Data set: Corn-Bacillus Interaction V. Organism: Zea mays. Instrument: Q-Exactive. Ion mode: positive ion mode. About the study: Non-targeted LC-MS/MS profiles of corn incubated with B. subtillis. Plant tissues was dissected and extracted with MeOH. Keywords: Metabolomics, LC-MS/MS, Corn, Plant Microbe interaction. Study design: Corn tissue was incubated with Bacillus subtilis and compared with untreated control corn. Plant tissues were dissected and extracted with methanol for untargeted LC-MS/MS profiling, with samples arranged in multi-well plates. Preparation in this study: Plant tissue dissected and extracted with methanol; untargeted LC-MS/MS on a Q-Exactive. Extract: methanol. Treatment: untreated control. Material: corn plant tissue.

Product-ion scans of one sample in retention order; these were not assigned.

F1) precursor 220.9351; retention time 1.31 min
mass/charge: 84.9605 87.9825 90.9767 91.0543 99.0367 117.0709 118.0424 119.0492 135.0457 163.0390 163.0752 171.1270 171.9528 174.9864 178.1227 196.9415 198.0039 199.9985
height: 0.03 0.02 0.69 0.29 0.03 0.02 0.03 1.00 0.25 0.58 0.18 0.04 0.03 0.04 0.97 0.03 0.02 0.04

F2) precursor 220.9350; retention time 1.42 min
mass/charge: 81.0706 84.9605 90.9767 91.0543 99.0221 107.0498 111.9687 119.0492 123.1181 135.0440 145.0662 161.0612 163.0390 163.0752 171.1276 174.9868 176.9825 178.1226 196.9423 199.9988 202.1102
height: 0.02 0.05 0.61 0.27 0.02 0.03 0.03 0.94 0.03 0.25 0.03 0.03 0.77 0.17 0.14 0.04 0.06 1.00 0.04 0.04 0.03

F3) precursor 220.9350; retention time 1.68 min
mass/charge: 82.0337 84.9604 90.9767 91.0543 102.0925 107.0869 119.0492 119.0861 123.1185 135.0458 145.0663 161.0616 161.0976 163.0390 163.0757 174.9873 176.9825 178.1227 198.0033 199.9997
height: 0.02 0.04 0.84 0.30 0.16 0.03 1.00 0.03 0.11 0.24 0.04 0.03 0.03 0.70 0.34 0.10 0.10 0.86 0.03 0.10

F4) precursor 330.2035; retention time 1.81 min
mass/charge: 84.9605 116.8376 119.0650 124.0869 152.0437 165.1136 207.1241 208.1286 230.1427 308.9030
height: 0.05 0.05 0.04 0.83 0.05 1.00 0.66 0.07 0.09 0.07

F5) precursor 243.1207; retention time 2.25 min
mass/charge: 84.9605 102.0856 102.0921 197.0119 215.0261 216.0315 220.9092 220.9948 224.0637 243.1202
height: 0.03 0.03 0.03 0.40 0.13 0.04 0.04 0.05 0.03 1.00

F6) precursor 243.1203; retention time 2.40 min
mass/charge: 84.9603 102.0919 105.0343 107.9973 119.1625 162.0083 179.0029 184.8620 197.0120 197.1175 197.1373 198.0168 215.0255 220.9944 243.1202
height: 0.04 0.02 0.04 0.02 0.02 0.03 0.05 0.02 0.39 0.07 0.02 0.02 0.12 0.04 1.00

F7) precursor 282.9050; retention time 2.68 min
mass/charge: 84.9605 89.0604 109.1019 179.0024 197.0118 215.0229 220.0117 220.0316 227.8661 232.9314 235.0852 260.9367
height: 0.05 0.08 0.05 0.06 1.00 0.30 0.05 0.28 0.05 0.09 0.06 0.05

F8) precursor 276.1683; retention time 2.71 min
mass/charge: 84.9604 123.1181 199.0992 212.9485 213.9261 218.1179 230.9610 231.9345 233.1319 234.9324 235.1714 249.1573 250.1642 276.1678
height: 0.13 0.07 0.11 0.10 0.36 0.07 0.24 0.06 0.06 0.06 0.10 1.00 0.11 0.62

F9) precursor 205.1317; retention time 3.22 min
mass/charge: 113.9652 115.9647 116.0527 141.9786 147.0807 165.1147 166.0499 178.1225 205.1314
height: 0.06 0.04 0.09 0.11 0.12 0.02 1.00 0.05 0.14

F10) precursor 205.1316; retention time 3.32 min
mass/charge: 113.9646 115.9653 116.0541 141.9782 147.0453 147.0804 148.0874 150.0329 165.1150 166.0500 178.1225 205.1315
height: 0.07 0.05 0.08 0.11 0.03 0.11 0.03 0.03 0.02 1.00 0.08 0.12

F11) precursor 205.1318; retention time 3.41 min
mass/charge: 113.9650 115.9653 116.0542 119.0867 141.9785 147.0804 148.0883 164.9957 165.1150 166.0500 178.1220 205.1355
height: 0.08 0.02 0.08 0.05 0.10 0.13 0.03 0.02 0.03 1.00 0.03 0.07

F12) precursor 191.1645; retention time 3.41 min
mass/charge: 80.9456 84.8912 100.0252 105.0710 105.9632 107.9599 108.9052 116.9662 128.0193 129.0221 133.0649 139.9822 140.0316 141.9809 145.9891 146.0314 149.9548 154.9704 161.0622 165.0637 167.9772 168.9790 169.9758
height: 0.05 0.03 0.04 0.22 0.48 0.46 0.04 0.59 0.76 0.03 0.89 0.72 0.05 0.06 0.04 0.07 0.07 0.05 0.05 0.81 1.00 0.06 0.08

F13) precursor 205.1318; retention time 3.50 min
mass/charge: 107.0611 113.9649 115.9649 116.0541 131.9755 141.9784 147.0808 148.0876 165.1147 166.0500 178.1225 205.1345
height: 0.03 0.09 0.03 0.09 0.08 0.13 0.11 0.03 0.03 1.00 0.03 0.07

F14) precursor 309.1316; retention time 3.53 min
mass/charge: 123.1177 202.1109 229.9381 249.1129 267.7749 309.1351
height: 0.05 0.05 0.05 0.11 0.06 1.00

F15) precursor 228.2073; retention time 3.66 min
mass/charge: 84.9605 86.9265 95.0866 105.9357 128.9517 146.1186 146.9624 148.0885 159.0097 163.9425 163.9664 170.0829 181.9535 186.9576 204.9358
height: 0.33 0.13 0.16 0.18 0.24 0.35 0.18 0.24 0.18 1.00 0.23 0.54 0.85 0.19 0.22

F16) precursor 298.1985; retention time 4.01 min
mass/charge: 81.0187 82.0227 94.0264 95.0351 108.0420 122.0577 133.0648 134.0697 136.0734 150.0890 164.1070 178.1202 192.1360 220.1701 221.1752 222.1826 232.9315 236.1620 237.1680 280.1929 298.1993
height: 1.00 0.03 0.40 0.03 0.10 0.09 0.14 0.06 0.11 0.17 0.17 0.19 0.12 0.02 0.31 0.04 0.04 0.08 0.02 0.04 0.09

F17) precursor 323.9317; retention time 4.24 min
mass/charge: 123.1179 145.0514 162.9340 181.1336 202.1106 232.9317 250.9415 265.1957 282.9083 287.2661
height: 0.10 0.05 0.05 1.00 0.05 0.21 0.12 0.22 0.08 0.05

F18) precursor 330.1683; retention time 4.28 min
mass/charge: 84.9606 90.9767 95.0869 123.1177 124.0883 148.0889 165.1156 166.0986 202.1099 207.1271 220.9365 227.8970 242.9104 270.1504 307.0894 330.1670
height: 0.04 0.34 0.03 0.05 0.23 0.07 0.19 0.06 0.06 0.23 0.06 0.04 0.04 0.20 0.07 1.00

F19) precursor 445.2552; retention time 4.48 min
mass/charge: 105.0699 106.0742 119.0869 129.0715 133.0648 143.0854 159.1064 161.1325 171.1170 188.1199 188.1433 189.1467 368.2066 369.2105
height: 0.43 0.02 0.05 0.02 0.07 0.04 0.03 0.04 0.04 0.03 1.00 0.15 0.07 0.03

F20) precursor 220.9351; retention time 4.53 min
mass/charge: 90.9767 91.0553 111.9691 119.0492 134.0146 135.0454 161.0614 163.0388 163.0772 178.1225 180.0676 183.1482
height: 1.00 0.09 0.04 0.35 0.02 0.10 0.03 0.22 0.11 0.35 0.03 0.02

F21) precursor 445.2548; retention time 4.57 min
mass/charge: 80.9483 83.0496 105.0642 105.0709 133.0663 137.8744 158.0175 161.1340 164.1452 175.8853 188.1435 189.1493 202.1091 205.8699 206.1540 207.1617 266.1783 320.6711 368.2114
height: 0.06 0.05 0.09 0.42 0.22 0.05 0.05 0.10 0.09 0.05 1.00 0.06 0.06 0.06 0.95 0.08 0.23 0.06 0.18

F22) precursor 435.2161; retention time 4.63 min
mass/charge: 90.9776 130.9759 149.0250 167.0356 220.9381 247.1833 293.1871 296.2000 302.1457 327.0110 367.1503 385.1589
height: 0.91 0.20 1.00 0.21 0.30 0.25 0.30 0.19 0.22 0.22 0.29 0.33

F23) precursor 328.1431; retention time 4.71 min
mass/charge: 80.9484 84.9604 90.9766 98.9841 117.1546 124.0882 128.9874 129.9888 146.9964 153.8433 156.0669 165.0070 165.1158 174.9916 175.9965 183.0180 192.9424 193.0019 207.1245 211.0157 212.1307 220.9382 242.9110 305.1319
height: 0.03 0.04 0.34 1.00 0.03 0.15 0.06 0.14 0.32 0.03 0.04 0.93 0.15 0.70 0.04 0.27 0.06 0.65 0.28 0.05 0.05 0.21 0.04 0.19

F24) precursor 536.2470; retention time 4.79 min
mass/charge: 125.8268 128.9544 131.0872 194.9110 214.1627 232.1723 292.9167 299.0632 356.1884 416.2035 476.2250 477.2346 497.3819 536.2444
height: 0.04 0.04 0.24 0.04 0.21 0.08 0.04 0.06 0.04 0.29 0.66 0.16 0.05 1.00

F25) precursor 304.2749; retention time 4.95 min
mass/charge: 90.9765 91.0542 156.1769 158.1923 212.2399 268.2721 268.2995 269.3028 304.2747
height: 0.06 0.06 0.03 0.04 0.03 0.03 0.65 0.13 1.00

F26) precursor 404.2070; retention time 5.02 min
mass/charge: 149.0612 181.1235 259.7822 262.1950 317.1476 323.1646 335.1529 336.1556 353.1639 354.1708 358.1753 363.1491 375.1153
height: 0.05 0.03 0.02 0.03 0.05 0.13 1.00 0.30 0.30 0.09 0.03 0.16 0.03

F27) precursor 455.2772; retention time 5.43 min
mass/charge: 119.0864 133.0656 184.8889 193.0510 205.9711 208.1367 211.0624 226.1467 236.0969 252.8768 266.1424 313.8665 320.8671 328.9131 423.2484 455.2771
height: 0.01 0.01 0.13 0.03 0.01 0.02 0.02 0.02 0.01 0.08 0.02 0.01 0.02 0.01 0.01 1.00

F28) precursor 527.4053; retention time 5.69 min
mass/charge: 89.0607 133.0869 138.0570 156.0678 182.0472 184.0605 190.1247 210.1167 212.1301 236.1323 238.0858 238.1073 239.1147 240.1266 252.1615 254.1388 255.1454 256.1201 268.1208 268.1951 294.1733 296.1852 312.1863 313.1870 314.1987 327.2065 368.2483 370.2643
height: 0.12 0.03 0.08 0.10 0.04 0.31 0.03 0.08 0.03 0.11 0.06 1.00 0.27 0.09 0.03 0.18 0.03 0.06 0.03 0.03 0.04 0.23 0.09 0.03 0.04 0.03 0.04 0.08

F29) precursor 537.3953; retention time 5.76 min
mass/charge: 89.0597 121.0655 133.0870 139.0763 167.0717 169.0875 195.0669 206.1193 207.1021 213.0759 214.0812 234.1115 252.1263 262.1064 280.1182 281.2945 282.2780 283.2616 284.2654 298.1279 299.3047 300.3118 365.1938 392.2473 421.2597 425.2161 477.3201 537.4005
height: 0.02 0.01 0.01 0.02 0.02 0.01 0.02 0.01 0.02 0.09 0.01 0.02 0.01 0.02 0.02 0.09 0.29 0.54 0.07 0.03 0.06 0.01 0.01 0.02 0.01 0.03 0.03 1.00

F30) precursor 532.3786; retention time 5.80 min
mass/charge: 85.0291 89.0056 115.0212 121.0647 123.0803 127.0401 139.0754 143.0162 144.0212 145.0512 149.0596 151.0770 161.0291 167.0704 185.0811 193.0525 194.0555 195.0657 211.0598 212.0636 213.0760 214.0792 269.1383 270.1458 329.2151 343.2165 447.3462 532.3741
height: 0.04 0.15 0.18 0.10 0.09 0.04 0.09 0.61 0.05 0.05 0.17 0.05 0.04 0.21 0.10 0.07 0.04 0.29 0.12 0.08 1.00 0.12 0.36 0.06 0.08 0.05 0.08 0.10
